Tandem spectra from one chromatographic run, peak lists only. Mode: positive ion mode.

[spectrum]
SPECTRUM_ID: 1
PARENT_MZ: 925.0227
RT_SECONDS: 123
677.979   3
789.982   5
791.000   4
922.011   100
923.013   47

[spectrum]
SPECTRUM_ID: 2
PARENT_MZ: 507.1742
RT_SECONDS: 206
100.991   2
145.017   11
163.027   12
181.038   3
255.054   3
273.064   100
274.067   14
275.066   3
291.075   42
292.076   5
293.080   2

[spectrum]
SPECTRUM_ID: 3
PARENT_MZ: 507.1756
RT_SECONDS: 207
100.991   1
145.017   14
163.028   10
181.038   1
255.052   2
273.065   100
274.067   11
275.064   2
291.075   40
292.079   4
293.077   2

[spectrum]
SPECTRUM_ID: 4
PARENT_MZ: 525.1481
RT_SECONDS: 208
160.979   7
162.990   22
164.985   8
178.997   7
181.000   8
271.026   6
273.024   3
288.030   3
289.036   35
290.037   7
291.037   100
292.038   16
293.033   40
294.037   8
307.038   2
309.046   14
310.041   3
311.045   4

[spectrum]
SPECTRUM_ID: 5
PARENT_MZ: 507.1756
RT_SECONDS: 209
100.991   2
145.017   17
163.028   8
164.031   1
181.039   3
255.053   3
273.064   100
274.067   15
275.068   3
291.074   46
292.078   6
293.082   2
507.169   1

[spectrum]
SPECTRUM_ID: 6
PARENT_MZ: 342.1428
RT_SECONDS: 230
101.060   5
111.045   28
124.046   4
137.055   5
145.017   29
155.070   63
156.073   6
159.066   21
163.027   16
173.080   90
174.085   10
181.061   100
199.096   8
217.106   45
218.112   8
261.130   7
273.062   16
291.073   8

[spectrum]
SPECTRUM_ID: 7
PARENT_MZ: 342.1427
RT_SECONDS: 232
101.060   16
111.045   36
124.045   11
127.075   13
145.015   29
155.070   93
156.072   11
159.067   27
163.027   19
173.081   100
174.085   14
181.060   77
217.106   81
218.109   15
219.107   7
257.097   13
261.132   12
273.066   10

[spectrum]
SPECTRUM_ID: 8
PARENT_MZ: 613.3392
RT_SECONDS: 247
303.049   7
613.340   100

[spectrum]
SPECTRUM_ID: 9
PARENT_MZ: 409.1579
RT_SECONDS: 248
303.094   11
321.106   6
409.159   100

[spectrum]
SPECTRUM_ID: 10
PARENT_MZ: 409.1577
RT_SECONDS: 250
277.117   4
303.094   12
304.095   2
321.101   3
409.158   100

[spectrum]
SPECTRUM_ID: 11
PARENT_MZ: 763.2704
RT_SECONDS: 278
273.064   22
274.067   2
291.074   10
292.079   1
401.112   100
402.115   15
403.114   3

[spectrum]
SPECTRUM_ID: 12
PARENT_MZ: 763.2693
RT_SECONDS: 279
273.065   35
274.067   3
291.075   13
292.078   4
400.194   1
401.112   100
402.116   16
403.110   3
404.105   1

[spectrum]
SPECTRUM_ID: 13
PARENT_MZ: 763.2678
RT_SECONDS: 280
273.063   26
274.066   5
291.073   15
292.076   4
398.172   2
400.200   5
401.111   100
402.113   18
403.105   2
405.095   2

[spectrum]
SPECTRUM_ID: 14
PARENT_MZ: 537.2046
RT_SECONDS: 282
273.063   3
321.107   3
409.145   3
431.142   8
537.204   100

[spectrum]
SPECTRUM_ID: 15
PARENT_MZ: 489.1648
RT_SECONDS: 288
100.993   4
145.017   22
163.027   12
181.040   4
207.053   3
229.078   3
251.079   100
252.084   14
255.053   16
273.064   40
274.067   9
291.075   17
292.078   3
299.076   4
317.089   7
361.116   31
362.119   6
489.164   62

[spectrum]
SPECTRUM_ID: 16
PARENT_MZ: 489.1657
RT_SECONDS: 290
100.992   4
145.017   23
163.028   10
207.053   9
251.079   100
252.084   8
253.083   4
255.054   14
273.064   44
274.068   4
275.068   4
291.076   19
299.080   4
317.089   9
361.117   34
362.121   12
363.118   4
489.165   62

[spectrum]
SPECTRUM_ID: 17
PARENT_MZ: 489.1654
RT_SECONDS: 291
145.016   23
163.027   13
181.036   4
207.053   6
251.080   100
252.082   9
253.086   3
255.052   11
267.096   4
273.063   39
274.067   8
291.074   16
299.080   3
317.089   8
339.111   4
361.116   35
362.117   8
489.165   57

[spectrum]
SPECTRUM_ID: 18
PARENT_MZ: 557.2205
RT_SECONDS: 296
277.116   24
295.044   6
303.093   6
425.178   9
451.157   24
557.222   100

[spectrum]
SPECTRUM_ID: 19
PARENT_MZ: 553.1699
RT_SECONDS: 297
111.047   15
145.018   11
155.070   72
173.081   57
199.095   14
217.106   93
251.080   11
261.133   34
273.063   48
291.036   12
291.074   20
389.179   19
433.205   100
434.210   10
447.109   16
465.121   9
477.229   9
553.169   9

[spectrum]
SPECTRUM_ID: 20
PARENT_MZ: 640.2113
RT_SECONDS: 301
251.079   66
252.083   11
255.054   6
273.023   5
273.061   15
291.040   5
291.074   5
299.080   7
317.088   12
361.115   100
362.120   19
363.113   5
379.095   9
381.087   5
471.152   19
472.152   8
595.176   7
640.203   6

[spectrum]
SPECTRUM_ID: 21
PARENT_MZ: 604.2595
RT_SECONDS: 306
107.069   3
111.045   2
155.068   7
173.080   6
193.058   2
217.106   15
218.109   2
219.075   13
220.079   2
261.132   4
281.115   5
285.094   1
325.139   5
326.145   2
346.140   1
497.213   2
604.257   100

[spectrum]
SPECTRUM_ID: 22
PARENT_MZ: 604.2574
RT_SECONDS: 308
149.072   6
155.073   5
173.079   19
217.107   11
219.076   12
220.079   4
237.080   4
261.132   7
281.112   5
325.137   6
604.256   100

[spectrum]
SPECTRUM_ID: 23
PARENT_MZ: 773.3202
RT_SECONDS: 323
395.139   3
451.157   4
493.210   4
519.200   4
773.321   100

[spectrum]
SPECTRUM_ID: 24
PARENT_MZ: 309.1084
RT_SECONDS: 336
100.992   10
106.035   7
111.046   6
124.047   8
137.056   5
145.017   45
146.040   6
155.070   19
159.066   20
163.027   39
173.079   5
181.062   100
182.064   5
183.056   5
251.079   11
273.064   30
274.071   5
291.076   10

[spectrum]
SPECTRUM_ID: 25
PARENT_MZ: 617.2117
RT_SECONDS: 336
145.018   4
163.027   2
251.079   38
252.084   2
255.052   3
273.063   23
274.067   3
291.074   12
317.089   4
339.112   4
361.116   31
362.119   5
383.098   6
401.111   5
489.164   61
490.168   13
491.166   4
617.210   100

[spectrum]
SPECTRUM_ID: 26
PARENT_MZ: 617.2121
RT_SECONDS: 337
145.018   3
251.080   37
252.084   4
255.052   3
273.064   30
274.066   3
291.074   11
299.078   3
317.090   7
339.110   4
361.115   39
362.120   8
383.097   4
401.113   5
489.164   74
490.168   15
491.164   4
617.211   100

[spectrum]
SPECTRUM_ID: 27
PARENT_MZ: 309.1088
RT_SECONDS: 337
100.993   6
111.046   7
115.041   11
124.048   7
141.021   5
145.018   50
155.071   17
159.067   18
163.026   24
168.055   6
173.081   5
181.062   100
182.067   5
185.011   5
222.082   4
251.080   14
273.064   33
291.073   8

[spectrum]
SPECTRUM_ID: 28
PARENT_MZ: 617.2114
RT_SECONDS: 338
145.016   6
251.078   38
252.082   10
255.054   9
273.064   31
274.071   4
291.074   11
292.071   3
299.080   4
317.087   5
361.115   36
362.119   7
383.101   4
401.109   5
489.163   71
490.168   18
491.165   6
617.211   100

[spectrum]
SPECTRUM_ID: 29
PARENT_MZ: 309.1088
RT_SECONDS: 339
100.990   16
101.058   12
124.048   10
133.051   9
145.018   52
155.072   15
159.066   35
163.027   40
167.000   9
173.083   11
181.036   8
181.061   100
182.068   9
245.083   9
251.083   16
255.051   11
273.063   33
291.073   21

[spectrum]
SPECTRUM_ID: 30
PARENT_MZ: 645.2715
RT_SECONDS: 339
155.072   1
173.081   3
217.103   2
219.075   4
257.099   2
259.072   2
273.072   1
281.113   1
385.146   6
391.148   2
411.159   4
412.166   2
455.181   2
473.197   6
474.203   2
499.216   5
517.221   2
645.273   100

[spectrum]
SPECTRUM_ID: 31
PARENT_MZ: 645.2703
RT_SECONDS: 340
155.070   7
173.078   9
181.062   4
217.104   5
257.101   4
259.072   7
273.059   8
289.109   11
290.119   4
322.116   5
353.135   9
385.146   13
411.157   7
433.201   4
473.197   10
499.212   10
517.190   5
645.272   100

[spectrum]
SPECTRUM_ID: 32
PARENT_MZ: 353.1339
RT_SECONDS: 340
100.992   8
111.044   12
145.017   66
155.070   81
156.073   9
163.028   30
172.056   10
173.081   12
181.061   51
185.013   8
214.085   13
251.079   85
255.053   16
273.063   100
274.068   13
289.111   33
291.074   32
322.116   9

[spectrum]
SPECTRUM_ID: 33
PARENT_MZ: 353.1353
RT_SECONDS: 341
100.991   13
111.044   13
127.078   7
145.017   70
155.070   74
159.067   11
163.027   48
173.081   22
181.061   49
214.084   20
236.080   19
251.079   91
252.083   10
255.052   21
273.064   100
274.068   12
289.111   21
291.075   32

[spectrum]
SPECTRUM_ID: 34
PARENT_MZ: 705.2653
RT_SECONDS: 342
251.080   22
252.083   2
255.053   3
273.064   20
274.068   2
291.074   10
292.074   2
317.089   4
361.117   41
362.116   7
363.121   2
375.151   2
383.100   4
471.149   6
489.165   11
490.165   4
599.200   2
705.264   100

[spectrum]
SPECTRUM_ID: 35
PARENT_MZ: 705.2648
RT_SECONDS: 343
145.016   3
251.080   26
252.083   2
255.052   3
273.064   19
274.066   3
275.068   2
291.076   12
317.090   3
339.108   3
361.117   37
362.121   6
363.120   2
375.148   3
383.102   4
471.152   5
489.163   11
705.263   100

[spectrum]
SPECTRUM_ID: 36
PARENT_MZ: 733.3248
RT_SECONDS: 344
155.070   5
156.074   2
173.080   5
193.062   1
217.105   8
218.108   1
219.076   8
220.079   1
261.130   2
281.112   6
325.140   4
389.182   1
433.210   3
435.178   1
473.200   3
474.201   2
499.214   3
733.325   100

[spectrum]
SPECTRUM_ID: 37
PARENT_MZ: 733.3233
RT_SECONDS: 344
111.045   3
155.069   9
173.081   8
217.106   12
218.111   3
219.076   15
261.130   5
281.112   6
323.163   2
325.135   9
389.180   2
397.164   4
398.166   2
433.200   4
473.198   8
474.200   2
499.211   5
733.324   100

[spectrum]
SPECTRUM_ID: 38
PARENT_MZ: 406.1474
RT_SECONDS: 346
111.044   35
155.070   100
156.072   13
159.029   11
160.975   22
162.990   37
164.986   15
173.082   23
178.984   18
180.998   13
217.037   13
273.026   31
275.023   17
291.038   35
293.035   15
377.089   12
379.090   30
381.084   17

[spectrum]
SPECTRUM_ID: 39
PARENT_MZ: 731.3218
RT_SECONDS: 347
155.069   20
173.081   14
217.107   12
219.074   8
251.081   7
261.131   10
273.065   10
289.115   7
353.127   9
389.187   5
397.162   100
397.661   40
398.164   17
398.661   5
399.159   8
434.192   5
489.170   6
705.260   8

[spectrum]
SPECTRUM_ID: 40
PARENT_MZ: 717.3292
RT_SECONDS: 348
181.063   1
257.099   1
303.126   1
304.124   1
321.122   1
345.144   1
367.152   2
367.652   1
385.146   1
473.199   1
474.204   1
483.219   1
501.235   1
502.232   1
571.264   1
629.268   1
717.330   100

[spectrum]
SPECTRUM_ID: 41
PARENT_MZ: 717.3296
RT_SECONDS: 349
173.080   1
385.146   2
473.194   3
483.217   1
717.330   100

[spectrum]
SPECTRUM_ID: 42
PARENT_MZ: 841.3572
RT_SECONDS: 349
251.080   7
317.086   3
345.132   3
361.118   16
362.121   3
735.284   4
838.349   3
841.356   100

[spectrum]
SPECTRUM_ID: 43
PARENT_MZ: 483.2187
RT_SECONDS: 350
253.069   5
483.219   100

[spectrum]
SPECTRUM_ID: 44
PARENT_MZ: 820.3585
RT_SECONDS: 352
173.082   3
217.107   3
261.135   3
325.145   4
820.357   100

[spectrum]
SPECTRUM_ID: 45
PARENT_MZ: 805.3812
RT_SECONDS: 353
571.275   2
805.383   100

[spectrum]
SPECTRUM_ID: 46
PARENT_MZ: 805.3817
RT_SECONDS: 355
805.381   100

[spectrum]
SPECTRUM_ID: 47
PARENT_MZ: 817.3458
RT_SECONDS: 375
155.070   1
217.106   1
689.301   1
817.347   100

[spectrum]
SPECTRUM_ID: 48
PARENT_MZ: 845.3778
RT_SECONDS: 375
288.031   2
385.139   3
449.159   5
449.657   2
505.136   2
721.240   2
845.377   100

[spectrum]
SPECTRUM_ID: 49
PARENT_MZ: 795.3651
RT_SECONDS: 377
111.045   7
155.071   79
156.073   8
173.081   81
174.084   6
217.107   100
218.109   9
261.132   7
345.155   11
389.180   54
390.183   7
433.206   91
434.209   21
435.210   5
561.255   15
605.279   17
649.303   24
650.308   7

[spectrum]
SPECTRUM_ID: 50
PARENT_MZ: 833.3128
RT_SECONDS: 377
251.078   3
273.063   7
291.073   4
361.117   11
401.108   3
439.184   3
489.163   18
490.171   6
599.205   3
600.202   3
617.200   4
705.264   22
706.263   9
833.312   100

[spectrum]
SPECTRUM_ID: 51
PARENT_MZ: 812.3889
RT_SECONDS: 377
155.070   62
173.080   62
217.106   100
218.108   13
309.136   12
322.116   14
345.153   11
389.180   57
390.185   19
417.161   18
433.206   76
434.208   22
561.251   19
605.284   12
649.305   26
650.309   12
705.258   11
777.363   16

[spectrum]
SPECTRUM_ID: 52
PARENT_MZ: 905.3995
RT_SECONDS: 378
155.070   1
217.106   1
397.161   1
408.155   1
408.652   1
434.211   1
461.185   3
461.688   2
462.189   1
705.262   1
905.401   100

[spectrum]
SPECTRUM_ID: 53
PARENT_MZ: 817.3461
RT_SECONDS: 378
173.083   2
365.280   3
417.158   2
800.562   2
817.347   100

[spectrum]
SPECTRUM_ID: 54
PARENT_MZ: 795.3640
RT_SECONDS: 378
111.045   15
155.070   82
173.080   94
174.082   11
199.096   11
217.106   74
261.130   12
327.143   8
345.152   15
389.181   44
390.184   10
433.205   100
434.208   29
561.251   11
605.277   19
649.305   26
650.310   12
777.357   9

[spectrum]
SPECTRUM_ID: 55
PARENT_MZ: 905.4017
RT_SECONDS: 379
155.069   1
173.080   1
217.105   1
289.111   1
322.117   1
344.133   1
397.159   1
408.154   1
408.653   1
430.165   1
433.206   1
461.185   3
461.687   2
462.191   1
649.303   1
705.266   1
905.401   100

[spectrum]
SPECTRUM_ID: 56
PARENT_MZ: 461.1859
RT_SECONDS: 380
111.045   21
145.017   43
155.070   98
163.027   25
173.081   35
181.061   22
214.084   13
217.106   13
236.079   23
251.079   100
255.054   18
273.063   88
289.110   20
291.074   31
322.116   31
361.117   57
397.161   16
408.153   13

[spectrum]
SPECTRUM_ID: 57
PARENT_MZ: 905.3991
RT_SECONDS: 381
155.070   2
173.079   1
217.108   1
218.110   1
397.660   1
408.152   1
408.655   2
430.172   1
433.209   1
461.184   2
461.684   2
462.186   2
505.215   4
505.705   2
506.213   2
506.714   1
650.312   1
905.401   100

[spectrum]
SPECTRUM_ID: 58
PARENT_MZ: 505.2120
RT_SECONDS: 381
111.045   13
145.017   17
155.070   64
163.028   15
173.081   29
181.061   14
217.106   16
251.080   75
252.085   9
255.053   15
273.063   64
274.069   9
289.109   9
291.074   31
361.116   45
362.118   8
489.163   22
505.212   100

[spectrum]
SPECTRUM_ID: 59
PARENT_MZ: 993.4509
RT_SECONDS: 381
155.068   4
217.107   1
397.163   1
433.216   1
489.165   1
505.213   28
505.711   12
506.216   7
506.716   1
507.206   2
507.701   1
537.202   1
537.715   1
649.286   1
993.453   100

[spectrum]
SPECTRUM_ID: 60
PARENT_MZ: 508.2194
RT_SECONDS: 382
111.045   16
145.016   23
155.070   93
156.073   16
173.081   18
217.105   13
251.079   65
273.064   81
274.066   13
291.076   24
317.090   12
361.116   44
362.122   13
489.163   15
505.212   49
505.714   49
506.213   15
508.218   100

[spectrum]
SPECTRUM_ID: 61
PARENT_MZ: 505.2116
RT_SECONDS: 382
111.045   15
145.017   28
155.070   100
156.074   11
163.027   19
173.080   41
181.060   12
217.106   19
251.079   95
255.053   15
273.063   85
274.069   18
289.108   15
291.075   32
361.115   51
362.120   12
489.165   24
505.211   75

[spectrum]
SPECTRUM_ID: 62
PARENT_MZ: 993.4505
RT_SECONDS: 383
389.172   2
433.198   2
505.211   11
505.717   4
507.211   3
993.449   100

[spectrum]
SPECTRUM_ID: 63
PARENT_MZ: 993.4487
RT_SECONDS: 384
505.214   4
993.446   100

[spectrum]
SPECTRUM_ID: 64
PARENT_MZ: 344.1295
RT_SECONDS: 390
100.994   9
111.042   8
127.076   9
141.026   8
145.018   35
155.070   100
163.028   18
185.010   8
236.082   10
240.232   67
241.233   7
251.080   73
252.079   8
255.055   12
273.063   32
291.076   13
322.116   16
344.131   18

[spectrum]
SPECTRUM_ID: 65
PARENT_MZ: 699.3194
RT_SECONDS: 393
174.084   1
465.204   1
489.169   1
699.319   100

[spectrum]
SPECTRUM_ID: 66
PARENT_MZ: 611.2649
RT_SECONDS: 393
111.045   4
155.070   4
227.132   6
611.266   100

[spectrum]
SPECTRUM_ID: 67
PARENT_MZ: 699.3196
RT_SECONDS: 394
217.103   1
465.213   2
669.300   1
699.318   100

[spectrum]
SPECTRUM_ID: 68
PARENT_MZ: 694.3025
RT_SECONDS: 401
155.072   4
251.080   5
561.250   6
692.315   4
694.305   100

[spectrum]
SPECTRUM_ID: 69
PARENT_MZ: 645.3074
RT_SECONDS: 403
155.069   8
173.081   6
645.310   100

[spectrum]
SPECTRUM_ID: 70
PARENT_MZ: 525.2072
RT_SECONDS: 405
111.045   43
145.016   20
155.069   78
173.080   68
217.106   21
236.078   16
251.079   100
252.082   18
273.065   69
291.074   29
300.105   15
317.089   18
322.117   21
361.116   77
362.120   17
430.164   32
430.670   25
489.162   29

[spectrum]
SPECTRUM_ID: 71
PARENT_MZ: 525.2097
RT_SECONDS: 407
111.045   32
127.075   11
145.018   14
155.070   52
173.080   38
217.107   19
236.079   11
251.080   100
255.054   14
273.065   65
291.073   21
322.115   19
344.128   15
361.115   62
362.120   12
430.165   23
471.152   12
489.163   24

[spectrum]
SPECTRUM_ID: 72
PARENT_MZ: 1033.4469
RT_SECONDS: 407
155.069   6
173.080   7
217.106   11
408.154   7
430.166   6
430.672   7
433.205   7
461.185   6
461.683   9
489.163   7
516.215   6
516.704   6
525.206   6
525.712   7
526.201   5
705.254   5
922.369   5
1033.446   100

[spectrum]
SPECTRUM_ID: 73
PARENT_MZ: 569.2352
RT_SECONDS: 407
111.044   29
155.070   100
173.080   45
217.106   33
236.082   13
251.080   50
255.056   10
273.063   56
291.074   14
317.086   12
322.117   15
344.128   16
361.116   47
362.119   12
430.165   25
430.666   18
471.152   12
489.162   24

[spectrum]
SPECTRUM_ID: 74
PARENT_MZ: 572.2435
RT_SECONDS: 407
111.045   25
145.018   10
155.070   67
156.074   11
173.081   36
217.106   25
251.079   46
252.083   11
273.062   40
274.064   11
291.074   21
322.120   11
361.117   45
362.118   10
430.167   16
430.669   19
489.164   22
572.242   100

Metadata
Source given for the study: Homo sapiens
Instrument: maXis
Material: child mattress dust
Health: no asthma
Study: Mattress Dust
